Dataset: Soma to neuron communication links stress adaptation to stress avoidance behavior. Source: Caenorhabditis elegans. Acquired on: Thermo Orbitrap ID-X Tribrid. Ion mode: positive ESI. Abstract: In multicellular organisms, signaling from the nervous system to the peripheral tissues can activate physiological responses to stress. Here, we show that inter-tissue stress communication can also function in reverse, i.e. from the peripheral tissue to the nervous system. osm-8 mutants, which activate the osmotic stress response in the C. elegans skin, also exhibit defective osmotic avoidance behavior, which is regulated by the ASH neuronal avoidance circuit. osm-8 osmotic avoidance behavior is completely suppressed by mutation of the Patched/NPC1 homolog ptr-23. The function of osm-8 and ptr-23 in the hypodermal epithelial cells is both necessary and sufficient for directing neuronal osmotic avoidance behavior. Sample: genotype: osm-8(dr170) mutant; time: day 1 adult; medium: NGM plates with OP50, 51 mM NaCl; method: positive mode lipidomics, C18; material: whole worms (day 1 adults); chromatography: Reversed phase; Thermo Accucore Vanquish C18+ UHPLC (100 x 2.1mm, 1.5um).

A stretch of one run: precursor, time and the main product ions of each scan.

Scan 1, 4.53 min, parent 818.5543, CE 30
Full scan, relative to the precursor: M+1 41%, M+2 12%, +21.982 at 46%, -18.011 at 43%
mass/charge,I(rel)
86.096,4
184.073,100
185.076,3

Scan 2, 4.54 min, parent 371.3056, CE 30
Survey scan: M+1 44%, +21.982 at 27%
mass/charge,I(rel)
51.465,4
88.112,4
97.064,4
109.204,3
187.560,3
371.305,100

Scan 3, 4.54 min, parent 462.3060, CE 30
mass/charge,I(rel)
59.060,49
88.111,100
102.127,49
111.960,47
130.084,46
151.086,48
243.998,42
308.243,47
434.186,48

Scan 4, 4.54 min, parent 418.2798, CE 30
mass/charge,I(rel)
59.061,43
74.096,48
88.112,100
97.064,39
105.042,31
123.080,30
221.757,38
396.869,32

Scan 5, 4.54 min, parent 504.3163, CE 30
mass/charge,I(rel)
59.060,40
81.070,32
88.112,100
102.091,85
102.127,29
123.080,32
123.116,71
193.139,29
202.107,90
233.008,32
355.282,32
425.269,35

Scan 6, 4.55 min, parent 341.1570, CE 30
mass/charge,I(rel)
55.959,14
57.998,15
79.013,16
123.080,16
137.097,15
271.976,17
298.310,100
299.314,58

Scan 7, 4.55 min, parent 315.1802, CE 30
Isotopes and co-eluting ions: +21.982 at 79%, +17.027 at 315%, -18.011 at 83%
mass/charge,I(rel)
58.035,83
69.053,91
139.039,100

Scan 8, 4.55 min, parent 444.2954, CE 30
mass/charge,I(rel)
59.060,100
88.112,91
102.128,74
103.131,50
135.885,60
186.237,69

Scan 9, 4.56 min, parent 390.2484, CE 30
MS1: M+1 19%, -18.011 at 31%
mass/charge,I(rel)
71.085,15
88.112,23
149.023,100
167.033,13

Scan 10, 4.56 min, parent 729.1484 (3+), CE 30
mass/charge,I(rel)
166.159,7
184.073,71
184.169,11
185.078,4
202.107,15
284.185,8
285.182,7
334.727,8
367.259,6
375.766,11
376.266,5
385.272,6
426.271,4
476.319,17
476.821,10
485.285,9
517.359,5
567.368,5
568.365,5
585.370,4
601.056,4
601.395,4
617.906,14
618.407,10
628.417,8
628.753,6
629.089,10
729.149,100
768.456,5
868.548,12
869.559,6
1001.141,8
1001.633,9
1002.133,8
1151.732,10
1152.738,7

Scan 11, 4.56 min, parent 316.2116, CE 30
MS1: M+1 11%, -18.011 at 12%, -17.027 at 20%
mass/charge,I(rel)
89.936,33
102.091,48
108.963,36
157.004,33
190.139,39
316.213,100

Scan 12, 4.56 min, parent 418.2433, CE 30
mass/charge,I(rel)
59.060,70
88.112,100
113.060,37
163.141,34
317.070,36

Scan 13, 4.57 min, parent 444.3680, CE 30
mass/charge,I(rel)
59.060,100
88.112,100
92.857,48
187.929,50

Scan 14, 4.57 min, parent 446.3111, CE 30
mass/charge,I(rel)
59.060,29
88.112,100
91.661,20
102.128,39
136.513,22
163.582,27

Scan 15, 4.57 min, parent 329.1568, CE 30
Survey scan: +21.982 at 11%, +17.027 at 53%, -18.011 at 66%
mass/charge,I(rel)
54.949,82
62.971,85
111.043,78
150.130,76
255.120,100

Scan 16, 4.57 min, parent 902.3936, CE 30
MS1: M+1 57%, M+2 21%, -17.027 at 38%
mass/charge,I(rel)
115.076,4
119.086,12
184.073,100
188.092,5
649.221,6
689.235,6
767.290,12
807.329,14
885.371,13

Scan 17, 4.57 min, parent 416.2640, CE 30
mass/charge,I(rel)
59.060,35
88.112,100
148.041,28
157.049,82
164.921,29

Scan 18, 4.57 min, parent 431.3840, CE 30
mass/charge,I(rel)
59.060,80
72.894,41
88.112,100
97.988,40
123.042,53
220.979,42
241.273,45
301.188,40

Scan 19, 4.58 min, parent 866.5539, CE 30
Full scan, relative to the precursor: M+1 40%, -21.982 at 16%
mass/charge,I(rel)
104.107,2
125.000,2
127.985,2
184.073,100
683.469,5
807.465,2

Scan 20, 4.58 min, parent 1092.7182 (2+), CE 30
mass/charge,I(rel)
166.159,13
184.170,40
202.107,19
284.185,8
285.181,15
302.196,10
367.259,8
385.270,26
467.349,10
485.285,8
568.365,7
617.907,8
668.446,8
750.516,7
759.494,9
759.995,8
768.461,7
800.526,9
801.043,10
901.085,12
901.582,14
902.093,8
942.118,11
942.626,17
943.122,9
1043.167,8
1051.642,6
1092.730,100
1151.725,6
1434.899,11
1435.899,10
1718.141,11
1719.099,14
2001.282,9
2002.269,13
2003.231,6

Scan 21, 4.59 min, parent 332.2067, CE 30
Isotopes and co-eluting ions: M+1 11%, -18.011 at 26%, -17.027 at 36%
mass/charge,I(rel)
67.134,50
74.497,51
83.211,51
88.112,100
116.365,56
152.458,55
170.278,53
266.770,55

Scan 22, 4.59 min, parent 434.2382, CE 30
mass/charge,I(rel)
59.060,60
74.097,73
88.112,100
100.852,44
159.061,46
209.015,44
243.008,39
284.775,42
321.776,50
348.240,44

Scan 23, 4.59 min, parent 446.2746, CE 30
mass/charge,I(rel)
50.211,29
56.420,26
64.100,27
88.112,100
97.280,38
102.379,31
109.101,31

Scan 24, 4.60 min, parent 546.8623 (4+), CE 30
mass/charge,I(rel)
184.170,16
202.107,38
284.189,23
284.683,23
285.177,15
297.930,14
334.728,62
335.229,19
385.269,19
412.271,20
439.634,17
476.321,20
485.289,34
506.667,36
521.843,17
522.096,18
546.863,100
585.375,32
667.763,23
668.429,19
717.959,28
718.467,17
825.818,14
934.281,16
1087.532,14
1604.588,16
2157.709,17

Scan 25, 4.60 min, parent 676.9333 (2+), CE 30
mass/charge,I(rel)
166.159,24
171.246,3
184.073,42
185.077,4
187.698,3
202.108,11
225.793,3
284.187,6
285.181,7
325.724,5
367.260,13
433.786,3
469.450,3
476.317,8
476.821,4
485.286,7
508.348,5
567.365,5
658.946,100
659.447,75
659.579,5
659.951,10
676.928,6
768.466,5
850.553,4
868.562,6
969.576,4
1133.722,13
1134.724,5
1151.722,20
1152.741,12

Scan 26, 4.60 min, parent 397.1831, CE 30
mass/charge,I(rel)
107.893,60
179.977,74
209.080,100
387.690,69

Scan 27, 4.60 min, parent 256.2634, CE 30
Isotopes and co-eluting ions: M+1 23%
mass/charge,I(rel)
90.211,7
111.044,11
117.001,8
163.379,7
178.342,8
256.264,100

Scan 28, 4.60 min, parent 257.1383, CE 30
mass/charge,I(rel)
113.059,100

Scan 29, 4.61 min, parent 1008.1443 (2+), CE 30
mass/charge,I(rel)
166.159,21
184.169,17
202.107,21
216.123,56
284.185,10
285.181,18
298.201,16
367.260,9
385.270,19
467.353,7
485.287,11
499.302,13
567.363,8
581.378,6
617.907,7
658.947,6
759.494,11
759.997,10
768.457,8
800.531,8
801.032,8
817.011,8
857.546,8
858.050,9
901.078,7
901.579,10
1008.146,100
1051.647,7
1434.908,10
1435.917,8
1548.933,7
1549.943,7
1718.086,9
1719.093,12
1832.116,10
1833.111,9

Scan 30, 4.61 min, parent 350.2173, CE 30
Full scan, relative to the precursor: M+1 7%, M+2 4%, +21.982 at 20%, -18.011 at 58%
mass/charge,I(rel)
52.358,85
74.412,84
97.065,75
105.313,81
130.429,86
192.521,90
319.944,100

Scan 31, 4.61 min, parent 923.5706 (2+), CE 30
mass/charge,I(rel)
166.159,23
202.107,24
216.123,99
217.127,5
284.186,9
284.684,10
285.181,18
298.201,35
324.216,5
325.722,5
367.261,10
391.744,20
432.783,8
485.283,16
499.301,22
533.333,19
533.835,6
568.366,5
574.368,5
581.381,17
674.921,19
675.432,5
699.406,10
715.961,16
716.458,8
768.463,10
769.467,5
782.477,9
816.508,19
817.015,12
923.570,100
982.583,14
1265.778,15
1266.767,9
1548.947,24
1549.963,16

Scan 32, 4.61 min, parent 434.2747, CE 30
mass/charge,I(rel)
59.061,47
62.890,41
88.112,100
99.044,48
105.966,34
192.182,35

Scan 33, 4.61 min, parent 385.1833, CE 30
mass/charge,I(rel)
88.111,54
97.065,92
109.066,50
125.094,56
182.141,46
339.231,100
367.226,88

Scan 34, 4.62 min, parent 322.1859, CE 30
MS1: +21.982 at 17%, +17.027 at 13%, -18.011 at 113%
mass/charge,I(rel)
59.841,93
76.224,90
86.474,90
95.085,90
147.303,85
155.007,85
168.324,99
169.733,99
273.587,100

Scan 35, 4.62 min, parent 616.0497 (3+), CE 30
mass/charge,I(rel)
188.203,10
202.108,34
216.123,100
217.126,9
278.869,9
284.186,27
284.683,24
285.181,18
291.190,10
325.722,12
327.225,12
391.745,37
392.242,16
402.214,10
426.275,13
432.783,19
485.289,24
533.336,15
533.837,9
544.682,19
545.012,47
567.366,13
616.051,57
699.404,17
768.466,14
774.982,15
775.484,16
775.971,13
814.743,9
1335.840,10
1588.043,11

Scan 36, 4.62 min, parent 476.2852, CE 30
mass/charge,I(rel)
59.060,52
72.994,52
88.112,100
218.826,42
301.073,45

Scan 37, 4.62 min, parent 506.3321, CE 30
mass/charge,I(rel)
57.063,37
62.089,32
88.112,100
97.065,32
102.127,32
113.060,49
145.896,32
195.201,31
450.478,36

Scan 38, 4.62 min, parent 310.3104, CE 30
mass/charge,I(rel)
79.358,87
262.256,100

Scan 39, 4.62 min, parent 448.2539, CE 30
mass/charge,I(rel)
56.053,13
88.112,100
97.065,21
350.098,13

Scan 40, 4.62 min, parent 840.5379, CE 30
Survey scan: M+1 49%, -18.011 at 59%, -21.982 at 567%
mass/charge,I(rel)
184.052,3
184.073,100
185.078,4
657.458,6
781.461,3
822.540,2
840.547,6
